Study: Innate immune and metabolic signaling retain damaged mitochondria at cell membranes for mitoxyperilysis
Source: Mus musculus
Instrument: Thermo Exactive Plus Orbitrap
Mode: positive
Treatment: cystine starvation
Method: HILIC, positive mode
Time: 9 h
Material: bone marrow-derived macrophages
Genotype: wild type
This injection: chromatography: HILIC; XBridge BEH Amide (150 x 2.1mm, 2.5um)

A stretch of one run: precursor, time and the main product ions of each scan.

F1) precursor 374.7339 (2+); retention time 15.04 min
80.948=999 82.945=519 140.904=133 138.907=107 198.862=54 200.859=21 196.865=21

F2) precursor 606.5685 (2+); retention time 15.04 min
80.948=999 198.862=292 196.865=285 82.945=251 138.906=221 256.820=202 254.823=128 140.903=120 258.817=49 200.859=41

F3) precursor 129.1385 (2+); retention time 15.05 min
112.112=999 129.139=899 84.081=176 58.065=96 72.081=77

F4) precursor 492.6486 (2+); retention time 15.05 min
80.948=999 82.945=599 198.862=221 140.903=216 138.906=142 200.859=103 196.865=71 142.901=45 256.820=36 258.817=35

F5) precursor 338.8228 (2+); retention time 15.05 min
80.948=999 82.945=336 104.992=107 138.906=33 140.904=31

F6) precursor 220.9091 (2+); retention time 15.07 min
80.948=999 104.992=55

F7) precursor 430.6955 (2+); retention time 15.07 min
80.948=999 82.945=165 138.906=119 196.865=91 198.862=68 140.904=45

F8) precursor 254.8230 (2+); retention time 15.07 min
80.948=999 138.906=38

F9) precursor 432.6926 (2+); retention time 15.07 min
80.948=999 82.945=415 198.862=104 138.907=103 140.904=102 196.865=50 200.859=28

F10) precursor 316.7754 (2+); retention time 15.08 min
80.948=999 82.945=686 140.904=69 138.907=37

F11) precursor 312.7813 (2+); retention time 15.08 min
80.948=999 138.906=64

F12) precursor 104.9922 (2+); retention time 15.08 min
91.622=999 122.979=587 66.587=564 65.923=519 64.585=508 80.091=503 64.727=488 96.473=474 57.154=440

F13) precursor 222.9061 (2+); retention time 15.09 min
82.945=999 80.948=991 104.992=102

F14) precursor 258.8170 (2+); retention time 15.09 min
82.945=999 80.948=981 140.903=40 185.058=32

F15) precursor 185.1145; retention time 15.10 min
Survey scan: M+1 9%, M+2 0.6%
185.115=999 176.222=11 79.960=10 133.023=10

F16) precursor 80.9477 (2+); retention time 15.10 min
80.948=999 74.435=14 63.110=14 66.546=12 55.501=12 74.809=11 51.186=11 62.610=11 62.796=10 55.886=10

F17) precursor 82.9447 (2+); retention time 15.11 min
82.945=999 103.930=11 63.128=10 50.710=10 60.307=10 74.670=10 54.100=9 51.341=9 64.902=9 52.396=8 63.170=8 52.598=8

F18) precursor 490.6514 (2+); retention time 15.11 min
80.948=999 82.945=345 138.906=186 198.862=176 140.904=139 196.865=118 256.820=40 200.859=36

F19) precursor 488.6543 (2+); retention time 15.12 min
80.948=999 138.906=218 196.865=177 82.945=144 198.862=111 140.904=71 254.823=32 256.820=31

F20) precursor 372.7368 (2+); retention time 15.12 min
80.948=999 82.945=211 138.907=135 140.904=72 196.865=42 198.862=37

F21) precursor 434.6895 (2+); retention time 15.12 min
80.948=999 82.945=764 140.903=147 198.862=107 200.859=75 138.906=75 142.901=35 196.865=26

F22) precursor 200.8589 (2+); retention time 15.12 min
82.945=999 80.948=504

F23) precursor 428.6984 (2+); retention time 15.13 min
80.948=999 138.906=150 196.865=125

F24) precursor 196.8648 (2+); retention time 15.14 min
80.948=999

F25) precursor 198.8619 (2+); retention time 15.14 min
80.948=999 82.945=513

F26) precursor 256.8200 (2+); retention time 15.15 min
80.948=999 82.945=342 138.906=27 140.904=22

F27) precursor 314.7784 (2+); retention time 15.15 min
80.948=999 82.945=257 138.906=41 140.904=30

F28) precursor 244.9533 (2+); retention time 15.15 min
80.948=999 104.992=461

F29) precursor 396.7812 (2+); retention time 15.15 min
80.948=999 82.945=262 138.906=73 104.992=65 140.903=47 198.862=34 220.909=25

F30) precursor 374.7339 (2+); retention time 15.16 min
80.948=999 82.945=514 140.904=135 138.906=107 198.862=56 200.859=22

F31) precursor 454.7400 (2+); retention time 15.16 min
80.948=999 82.945=210 138.906=87 104.992=78 196.865=60 198.862=58 220.909=58 140.903=43 222.906=27

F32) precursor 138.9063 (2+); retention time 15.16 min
80.948=999

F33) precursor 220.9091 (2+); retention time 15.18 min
80.948=999 104.992=55

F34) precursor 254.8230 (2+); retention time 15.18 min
80.948=999 138.906=34

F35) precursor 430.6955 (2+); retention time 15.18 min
80.948=999 82.945=178 138.906=123 196.865=87 198.862=64 140.903=49

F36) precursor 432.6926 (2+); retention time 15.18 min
80.948=999 82.945=428 138.906=103 198.862=102 140.903=98 196.865=50 104.992=31 200.859=23

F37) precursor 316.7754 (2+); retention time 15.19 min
80.948=999 82.945=682 140.903=65 138.907=32

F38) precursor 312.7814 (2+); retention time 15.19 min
80.948=999 138.906=69 196.865=21

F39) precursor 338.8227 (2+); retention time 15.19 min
80.948=999 82.945=347 104.992=95 138.906=33 140.904=31

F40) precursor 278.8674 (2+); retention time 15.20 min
80.948=999 104.992=68 138.906=27
